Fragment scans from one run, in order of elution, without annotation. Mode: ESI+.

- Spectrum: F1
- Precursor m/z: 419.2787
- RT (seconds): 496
#mass, RelativeIntensity
419.2754, 100
399.2486, 9
377.1610, 4
315.2193, 7
297.2791, 10
293.1366, 5
278.0953, 4
277.0935, 6
271.1876, 3
271.1330, 3
251.0798, 5
233.0678, 11
207.0529, 3
196.0834, 5
189.0436, 4
174.0720, 3
161.0641, 5
133.0883, 4

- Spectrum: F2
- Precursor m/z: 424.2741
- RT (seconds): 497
#mass, RelativeIntensity
424.2724, 100
422.2633, 5
421.7650, 12
421.2629, 6
399.7446, 3
399.2468, 4
385.1767, 3
333.1888, 3
321.2072, 3
309.2789, 16
277.0992, 4
267.1671, 3
234.0713, 3
233.0696, 4
207.0563, 3
189.0434, 4
145.0189, 5
133.0861, 3

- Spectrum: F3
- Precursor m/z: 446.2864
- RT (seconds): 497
#mass, RelativeIntensity
446.2855, 100
444.3401, 21
444.2762, 9
443.7796, 9
443.3358, 22
443.2783, 13
277.0940, 8
144.0736, 12
133.0847, 11

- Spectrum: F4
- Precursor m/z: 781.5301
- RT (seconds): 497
#mass, RelativeIntensity
781.5296, 100
424.7733, 1

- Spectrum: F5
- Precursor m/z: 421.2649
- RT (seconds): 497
#mass, RelativeIntensity
421.2661, 100
419.2766, 64
399.7574, 5
399.2435, 8
353.2024, 6
333.1816, 8
321.1235, 9
289.1743, 6
277.0952, 8
249.1122, 8
233.0683, 22
207.0547, 10
189.0412, 7
163.0274, 7
161.0624, 10
139.0519, 9

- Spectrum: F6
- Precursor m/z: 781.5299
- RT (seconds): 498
#mass, RelativeIntensity
781.5308, 100
133.0824, 1

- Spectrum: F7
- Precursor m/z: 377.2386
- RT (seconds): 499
#mass, RelativeIntensity
377.2376, 100
365.1476, 8
355.7249, 10
355.2253, 16
321.1246, 10
303.1133, 7
293.1411, 7
277.0969, 20
251.0809, 16
234.0730, 12
233.0709, 37
207.0535, 14
205.0896, 7
189.0433, 13
183.0795, 11
163.0291, 13
161.0626, 9
145.0159, 9

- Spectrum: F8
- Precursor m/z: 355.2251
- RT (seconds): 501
#mass, RelativeIntensity
355.2240, 58
353.3528, 100
333.2115, 14
321.1236, 5
309.3233, 6
303.1089, 4
277.0938, 11
251.0793, 9
233.0703, 14
207.0542, 10
189.0429, 10
163.0284, 6
161.0657, 7
145.0167, 8
100.9908, 5

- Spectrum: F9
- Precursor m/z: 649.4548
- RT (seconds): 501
#mass, RelativeIntensity
649.4537, 100

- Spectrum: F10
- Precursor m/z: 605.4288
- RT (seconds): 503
#mass, RelativeIntensity
605.4287, 100

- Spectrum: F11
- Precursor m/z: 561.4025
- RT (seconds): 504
#mass, RelativeIntensity
561.4035, 100

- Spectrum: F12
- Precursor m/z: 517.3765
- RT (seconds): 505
#mass, RelativeIntensity
517.3760, 100

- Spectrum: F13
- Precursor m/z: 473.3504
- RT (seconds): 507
#mass, RelativeIntensity
473.3498, 100

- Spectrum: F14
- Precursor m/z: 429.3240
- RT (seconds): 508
#mass, RelativeIntensity
429.3234, 100
324.3270, 1

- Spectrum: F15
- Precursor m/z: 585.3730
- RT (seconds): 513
#mass, RelativeIntensity
585.3722, 100
583.3713, 4
582.8518, 3
582.3583, 3
333.1876, 3
177.1102, 3
166.0881, 3
144.0795, 2
133.0844, 3

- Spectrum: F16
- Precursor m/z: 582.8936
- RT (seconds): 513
#mass, RelativeIntensity
377.2181, 72
333.1912, 73
177.1100, 59
166.0901, 51
144.0755, 100
133.0859, 84

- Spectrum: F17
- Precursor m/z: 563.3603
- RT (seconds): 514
#mass, RelativeIntensity
563.3605, 100
561.3992, 51
560.8540, 5
560.3520, 3
377.2108, 2
333.1875, 3
289.1634, 3
177.1141, 5
144.0800, 3
133.0854, 2

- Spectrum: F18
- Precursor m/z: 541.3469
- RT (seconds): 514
#mass, RelativeIntensity
541.3483, 100
539.3422, 1
538.8362, 3
538.3422, 2
421.2387, 1
377.2191, 1
340.3200, 3
334.1931, 2
333.1893, 4
289.1662, 2
287.1429, 1
283.2632, 1
188.0993, 1
177.1115, 3
166.0914, 1
144.0744, 3
133.0862, 2
123.1141, 1

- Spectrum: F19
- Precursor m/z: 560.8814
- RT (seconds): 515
#mass, RelativeIntensity
538.3267, 31
481.2511, 40
440.2177, 40
427.2134, 44
333.1906, 98
315.2944, 31
221.1369, 50
188.1033, 41
177.1144, 93
166.0882, 36
144.0771, 100
133.0864, 70

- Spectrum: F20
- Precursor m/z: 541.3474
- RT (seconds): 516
#mass, RelativeIntensity
541.3464, 100
538.8350, 3
538.3391, 4
525.2917, 1
507.2714, 1
399.2842, 1
378.2202, 1
377.2174, 1
375.2029, 1
340.3159, 1
333.1853, 1
287.1436, 1
283.2626, 1
221.1371, 1
177.1118, 1
166.0904, 1
144.0753, 3
133.0844, 3

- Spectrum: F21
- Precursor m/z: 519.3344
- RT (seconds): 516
#mass, RelativeIntensity
519.3332, 100
517.3715, 37
516.8282, 5
516.3250, 3
377.2139, 2
333.1913, 2
177.1117, 2
144.0781, 2
133.0862, 3

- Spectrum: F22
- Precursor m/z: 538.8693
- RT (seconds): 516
#mass, RelativeIntensity
525.3007, 35
516.3276, 32
463.2633, 36
421.2480, 42
419.2317, 44
377.2163, 31
375.2051, 38
340.3222, 37
333.1888, 49
289.1646, 75
251.0775, 29
221.1362, 46
199.1006, 33
188.1034, 80
177.1114, 95
166.0861, 48
144.0759, 65
133.0860, 100

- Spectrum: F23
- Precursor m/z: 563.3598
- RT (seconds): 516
#mass, RelativeIntensity
563.3585, 61
561.3972, 100
560.8523, 6
427.2173, 6
177.1125, 7

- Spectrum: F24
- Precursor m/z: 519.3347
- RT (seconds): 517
#mass, RelativeIntensity
519.3330, 100
517.3704, 30
516.8263, 4
516.3191, 3
333.1867, 2
188.1049, 1
177.1104, 2
144.0760, 3
133.0851, 3

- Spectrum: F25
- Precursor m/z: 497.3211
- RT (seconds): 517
#mass, RelativeIntensity
497.3203, 100
495.8152, 2
495.3130, 3
494.8130, 4
494.3108, 3
472.7957, 1
463.2469, 1
413.2903, 1
377.2172, 2
375.2015, 1
333.1883, 2
289.1619, 2
277.0940, 1
221.1358, 1
177.1115, 2
166.0881, 2
144.0771, 3
133.0866, 4

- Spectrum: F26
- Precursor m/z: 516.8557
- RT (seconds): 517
#mass, RelativeIntensity
494.3036, 35
421.2354, 27
377.2132, 83
334.1909, 30
333.1870, 75
289.1619, 33
283.2660, 51
277.0991, 31
240.1130, 23
233.0660, 32
210.1153, 26
188.1003, 40
187.1319, 26
183.2119, 27
177.1119, 84
166.0888, 43
144.0768, 82
133.0862, 100

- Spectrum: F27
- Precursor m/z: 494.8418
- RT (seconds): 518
#mass, RelativeIntensity
481.2676, 13
473.3091, 13
472.8029, 14
472.2934, 18
463.2552, 12
421.2404, 18
413.2867, 13
377.2145, 38
375.1981, 16
365.1537, 19
333.1877, 60
331.1682, 15
240.1116, 15
183.2103, 13
177.1121, 39
166.0879, 38
144.0762, 28
133.0855, 100

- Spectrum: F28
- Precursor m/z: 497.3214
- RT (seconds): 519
#mass, RelativeIntensity
497.3202, 100
495.8185, 1
495.3165, 2
494.8169, 5
494.3119, 5
481.2667, 1
473.2866, 1
421.2427, 1
377.2165, 1
375.1949, 1
333.1888, 3
289.1596, 1
221.1400, 2
178.1161, 1
177.1137, 2
166.0875, 1
144.0749, 2
133.0849, 3

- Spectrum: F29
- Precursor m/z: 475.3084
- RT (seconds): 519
#mass, RelativeIntensity
475.3068, 100
473.7953, 2
473.3445, 22
472.7991, 6
472.2965, 4
437.2399, 1
377.2150, 2
375.1944, 1
333.1878, 2
331.1685, 1
311.2917, 1
277.0957, 1
221.1399, 1
177.1107, 2
166.0899, 2
144.0774, 2
133.0869, 2

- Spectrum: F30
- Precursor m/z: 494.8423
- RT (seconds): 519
#mass, RelativeIntensity
481.2546, 55
413.2923, 27
399.2732, 32
378.2206, 23
377.2137, 67
333.1877, 71
321.1237, 24
277.0971, 24
233.0749, 38
188.1041, 31
177.1110, 45
166.0892, 38
145.0795, 26
144.0766, 100
133.0867, 91
124.0806, 34

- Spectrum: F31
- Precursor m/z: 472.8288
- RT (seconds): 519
#mass, RelativeIntensity
471.2357, 47
450.2780, 55
437.2330, 32
419.2217, 42
377.2158, 63
375.2000, 27
333.1904, 48
289.1613, 48
277.0980, 33
261.1309, 37
233.0699, 58
221.1385, 30
218.0978, 39
177.1118, 59
166.0884, 25
144.0767, 58
134.0906, 27
133.0850, 100

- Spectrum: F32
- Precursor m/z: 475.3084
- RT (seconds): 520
#mass, RelativeIntensity
475.3066, 100
473.8037, 1
473.3463, 25
472.7992, 5
472.2943, 4
437.2423, 1
375.2030, 1
333.1918, 3
321.1196, 2
311.2896, 1
277.1011, 1
233.0659, 1
177.1116, 3
166.0891, 1
144.0754, 3
133.0875, 2

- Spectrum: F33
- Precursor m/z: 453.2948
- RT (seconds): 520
#mass, RelativeIntensity
453.2931, 100
451.2912, 3
450.7868, 8
450.2883, 5
428.7679, 1
370.3014, 2
369.2992, 1
333.1927, 3
277.0978, 2
233.0675, 3
189.0463, 2
177.1119, 1
145.0193, 1
144.0733, 2
133.0855, 2

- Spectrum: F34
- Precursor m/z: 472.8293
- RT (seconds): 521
#mass, RelativeIntensity
471.2350, 100
437.2393, 11
421.2389, 9
378.2158, 9
377.2144, 14
375.2019, 14
333.1882, 28
311.3028, 11
289.1575, 9
277.0971, 14
233.0730, 10
221.1351, 15
193.0708, 8
177.1142, 14
166.0860, 10
144.0778, 14
142.9380, 11
133.0861, 24

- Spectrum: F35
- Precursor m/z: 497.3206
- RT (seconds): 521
#mass, RelativeIntensity
497.3186, 100
494.8112, 9
494.3094, 12
333.1974, 7
177.1111, 7

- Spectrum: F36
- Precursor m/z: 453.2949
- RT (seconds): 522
#mass, RelativeIntensity
453.2921, 100
451.7823, 2
450.7844, 7
450.2826, 6
437.2297, 2
428.7687, 2
393.2095, 2
391.1720, 2
371.3076, 3
370.3050, 2
369.2982, 4
333.1878, 2
221.1344, 3
177.1123, 7
144.0749, 2
133.0872, 2

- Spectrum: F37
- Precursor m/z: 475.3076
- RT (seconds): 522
#mass, RelativeIntensity
475.3062, 100
473.3439, 72
472.8012, 10
472.2931, 7
472.2414, 5
465.2186, 5
421.2457, 6
177.1090, 5

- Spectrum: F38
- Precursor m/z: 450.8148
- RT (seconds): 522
#mass, RelativeIntensity
437.2402, 5
428.2804, 5
371.2995, 11
370.2996, 23
369.2963, 100
277.0937, 9
233.0687, 6
177.1169, 4
133.0862, 5

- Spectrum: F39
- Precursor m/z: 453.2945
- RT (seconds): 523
#mass, RelativeIntensity
453.2906, 100
451.2852, 7
450.7877, 14
450.2858, 13
428.7746, 9
371.2970, 11
370.2996, 17
369.2939, 12
144.0730, 13

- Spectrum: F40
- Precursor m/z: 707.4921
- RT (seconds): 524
#mass, RelativeIntensity
707.4899, 100

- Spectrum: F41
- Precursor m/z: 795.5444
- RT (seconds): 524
#mass, RelativeIntensity
795.5421, 100

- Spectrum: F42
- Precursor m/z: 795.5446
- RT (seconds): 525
#mass, RelativeIntensity
795.5410, 100
177.1118, 2

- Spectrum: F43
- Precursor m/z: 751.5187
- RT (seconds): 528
#mass, RelativeIntensity
751.5172, 100

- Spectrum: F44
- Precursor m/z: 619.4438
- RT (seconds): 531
#mass, RelativeIntensity
619.4443, 100

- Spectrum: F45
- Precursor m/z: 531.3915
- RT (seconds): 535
#mass, RelativeIntensity
531.3913, 100

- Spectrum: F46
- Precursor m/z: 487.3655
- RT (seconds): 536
#mass, RelativeIntensity
487.3661, 100

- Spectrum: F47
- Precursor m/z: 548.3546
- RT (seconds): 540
#mass, RelativeIntensity
548.3549, 100
546.3423, 2
545.8539, 5
545.3492, 3
503.3231, 1
463.2451, 1
427.3082, 1
421.2433, 1
377.2152, 1
333.1883, 1
289.1592, 1
221.1414, 1
188.1036, 1
177.1121, 2
166.0919, 2
144.0782, 2
133.0851, 3

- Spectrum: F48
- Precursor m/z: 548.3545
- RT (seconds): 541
#mass, RelativeIntensity
548.3545, 100
546.3552, 4
545.8530, 7
545.3510, 5
525.2943, 2
421.2429, 2
419.2366, 2
377.2166, 1
333.1877, 3
221.1370, 3
188.1055, 3
177.1127, 4
166.0885, 2
145.0170, 1
144.0766, 2
133.0858, 3

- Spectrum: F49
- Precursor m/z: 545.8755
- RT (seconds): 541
#mass, RelativeIntensity
543.3925, 37
523.3333, 38
421.2477, 31
377.2119, 46
375.1953, 37
333.1858, 40
289.1646, 35
277.0961, 33
221.1389, 34
210.1163, 40
177.1141, 100
166.0884, 35
144.0739, 40
133.0841, 68

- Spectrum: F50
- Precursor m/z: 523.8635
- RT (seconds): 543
#mass, RelativeIntensity
501.3081, 68
421.2437, 25
419.2328, 25
377.2155, 61
333.1912, 52
289.1620, 46
277.0948, 49
265.1670, 25
221.1374, 43
218.0987, 39
188.1020, 35
177.1112, 100
166.0900, 38
144.0749, 94
133.0868, 92
131.0762, 24
124.0829, 30
102.0701, 27

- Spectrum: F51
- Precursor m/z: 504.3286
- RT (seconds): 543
#mass, RelativeIntensity
504.3283, 100
502.3268, 3
501.8199, 5
501.3218, 7
479.3047, 1
421.2511, 1
377.2177, 3
375.2027, 1
333.1882, 2
289.1626, 1
221.1368, 1
189.0417, 1
188.1080, 1
177.1104, 3
144.0742, 2
133.0842, 3
117.0935, 1

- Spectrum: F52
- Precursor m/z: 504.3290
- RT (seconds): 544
#mass, RelativeIntensity
504.3282, 100
502.3750, 1
502.3257, 2
501.8209, 6
501.3203, 6
481.2683, 1
459.2951, 1
443.2945, 1
421.2401, 1
377.2134, 2
333.1875, 2
289.1609, 1
221.1373, 1
189.0401, 1
177.1114, 2
166.0899, 2
144.0752, 3
133.0857, 3

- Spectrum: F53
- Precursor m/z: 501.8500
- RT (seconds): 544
#mass, RelativeIntensity
499.3671, 25
481.2611, 33
479.3017, 34
421.2399, 30
413.2822, 29
377.2125, 42
333.1852, 71
289.1632, 33
261.1351, 24
221.1418, 24
189.0444, 33
188.1029, 31
177.1118, 65
166.0894, 36
155.1001, 29
144.0753, 100
134.0895, 25
133.0852, 58

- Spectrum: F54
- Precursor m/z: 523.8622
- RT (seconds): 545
#mass, RelativeIntensity
377.2164, 62
221.1386, 85
177.1100, 100

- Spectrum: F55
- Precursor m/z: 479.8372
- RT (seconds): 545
#mass, RelativeIntensity
463.2526, 19
457.2982, 24
437.2371, 27
419.2288, 33
399.2685, 26
377.2117, 51
333.1866, 68
289.1577, 28
287.1518, 20
277.0933, 25
251.0814, 22
233.0692, 27
189.0432, 27
177.1115, 84
166.0886, 27
144.0769, 63
134.0879, 32
133.0861, 100

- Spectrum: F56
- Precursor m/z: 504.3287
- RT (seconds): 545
#mass, RelativeIntensity
504.3282, 100
502.3753, 4
502.3091, 2
501.8179, 3
501.3236, 6
479.3053, 2
463.2391, 2
333.1898, 3
289.1626, 2
177.1125, 4
144.0779, 6
133.0848, 3

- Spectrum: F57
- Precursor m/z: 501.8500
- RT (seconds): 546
#mass, RelativeIntensity
377.2144, 44
333.1940, 67
289.1590, 46
233.0685, 100
221.1410, 44
207.0535, 61
189.0430, 51
177.1124, 47
144.0794, 94
133.0850, 46

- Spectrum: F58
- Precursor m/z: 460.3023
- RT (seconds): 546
#mass, RelativeIntensity
460.3017, 100
458.3594, 2
458.3051, 1
457.7953, 8
457.3481, 2
457.2921, 3
437.2437, 1
419.2180, 1
377.2130, 1
333.1851, 1
289.1643, 1
233.0697, 2
221.1408, 1
177.1083, 1
175.0916, 2
174.0727, 1
144.0732, 2
133.0877, 2

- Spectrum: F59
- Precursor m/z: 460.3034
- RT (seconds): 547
#mass, RelativeIntensity
460.3023, 100
458.8000, 2
458.2976, 2
457.7938, 4
457.2951, 5
437.2365, 1
435.7764, 1
435.2788, 1
427.3120, 1
421.2397, 2
377.2187, 2
333.1856, 3
277.0999, 1
221.1385, 1
189.0392, 2
177.1113, 2
144.0777, 2
133.0852, 3

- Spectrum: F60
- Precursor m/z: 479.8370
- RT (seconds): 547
#mass, RelativeIntensity
457.2955, 64
419.2263, 63
377.2194, 92
335.1894, 40
333.1890, 48
289.1606, 56
233.0739, 78
177.1135, 58
163.0270, 62
144.0773, 100
133.0850, 88

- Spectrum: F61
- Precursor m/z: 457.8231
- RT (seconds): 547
#mass, RelativeIntensity
437.2345, 42
435.7717, 34
435.2798, 70
419.2208, 37
378.2163, 31
377.2180, 51
333.1911, 100
321.1184, 27
303.1949, 33
277.0970, 61
251.0793, 49
233.0698, 40
221.1397, 30
207.0519, 26
189.0429, 29
177.1111, 81
144.0767, 27
133.0847, 98

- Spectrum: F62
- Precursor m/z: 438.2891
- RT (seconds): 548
#mass, RelativeIntensity
438.2886, 100
436.7746, 6
436.2832, 12
435.7789, 21
435.2765, 9
413.7651, 5
277.0971, 6
234.0730, 5
133.0874, 5

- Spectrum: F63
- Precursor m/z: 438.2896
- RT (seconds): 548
#mass, RelativeIntensity
438.2877, 100
436.7787, 11
436.2820, 13
435.7817, 20
435.2812, 20
413.7689, 8
377.2032, 5
251.0844, 5
234.0728, 7
207.0586, 6
189.0432, 7
166.0943, 6
163.0257, 5
161.0646, 10
133.0881, 5

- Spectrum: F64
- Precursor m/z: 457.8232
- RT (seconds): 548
#mass, RelativeIntensity
435.2775, 43
377.2119, 52
365.1496, 46
333.1855, 96
240.1063, 44
233.0657, 100
218.1004, 52
207.0509, 50
177.1148, 50
145.0176, 43
144.0755, 52
133.0873, 61

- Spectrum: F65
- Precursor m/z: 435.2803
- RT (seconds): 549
#mass, RelativeIntensity
435.2796, 100
413.7705, 6
413.2669, 19
377.2231, 6
365.1518, 4
337.1683, 4
321.1238, 4
277.0954, 8
271.1303, 4
262.1224, 6
251.0856, 8
233.0685, 12
218.1021, 4
207.0546, 11
189.0423, 14
161.0656, 5
145.0163, 5
133.0869, 4

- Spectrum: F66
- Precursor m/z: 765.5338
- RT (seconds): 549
#mass, RelativeIntensity
765.5339, 100

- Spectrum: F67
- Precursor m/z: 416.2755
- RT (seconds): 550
#mass, RelativeIntensity
416.2752, 100
414.7708, 49
414.2714, 49
413.7689, 99
413.2681, 38
392.2524, 17
233.0737, 23
189.0401, 23

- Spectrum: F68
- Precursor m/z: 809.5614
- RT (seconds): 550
#mass, RelativeIntensity
809.5608, 100
413.7751, 3

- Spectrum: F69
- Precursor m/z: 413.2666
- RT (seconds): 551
#mass, RelativeIntensity
413.2679, 100
409.1802, 11
391.2549, 22
325.3097, 7
321.1210, 11
311.2988, 8
277.0946, 18
251.0831, 15
249.1172, 7
233.0705, 21
207.0530, 14
205.0899, 7
196.0912, 9
189.0425, 14
183.0783, 8
161.0600, 8
145.0166, 8
100.9924, 7

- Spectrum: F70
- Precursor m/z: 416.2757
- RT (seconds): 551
#mass, RelativeIntensity
416.2760, 100
414.3186, 22
414.2659, 63
413.7673, 69
413.2625, 44
391.7529, 26
325.3097, 38
321.1161, 27
277.0974, 25
251.0819, 30
233.0671, 44
207.0547, 37
189.0397, 22

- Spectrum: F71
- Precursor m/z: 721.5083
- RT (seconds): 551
#mass, RelativeIntensity
721.5073, 100

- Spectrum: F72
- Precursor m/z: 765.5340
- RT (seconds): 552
#mass, RelativeIntensity
765.5348, 100
764.8229, 1

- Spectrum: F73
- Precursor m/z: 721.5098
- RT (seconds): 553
#mass, RelativeIntensity
721.5067, 100
391.2582, 1

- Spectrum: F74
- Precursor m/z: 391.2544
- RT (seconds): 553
#mass, RelativeIntensity
391.2510, 100
369.2406, 15
347.2253, 8
278.1018, 12
277.0956, 20
271.1285, 10
251.0815, 11
249.1129, 9
233.0679, 35
227.1062, 10
218.0970, 7
207.0513, 10
205.0887, 10
196.0867, 10
189.0418, 19
183.0760, 8
163.0257, 11
145.0164, 15

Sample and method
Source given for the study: Homo sapiens
MS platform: maXis
Health: no asthma
Material: child mattress dust
Project: Mattress Dust
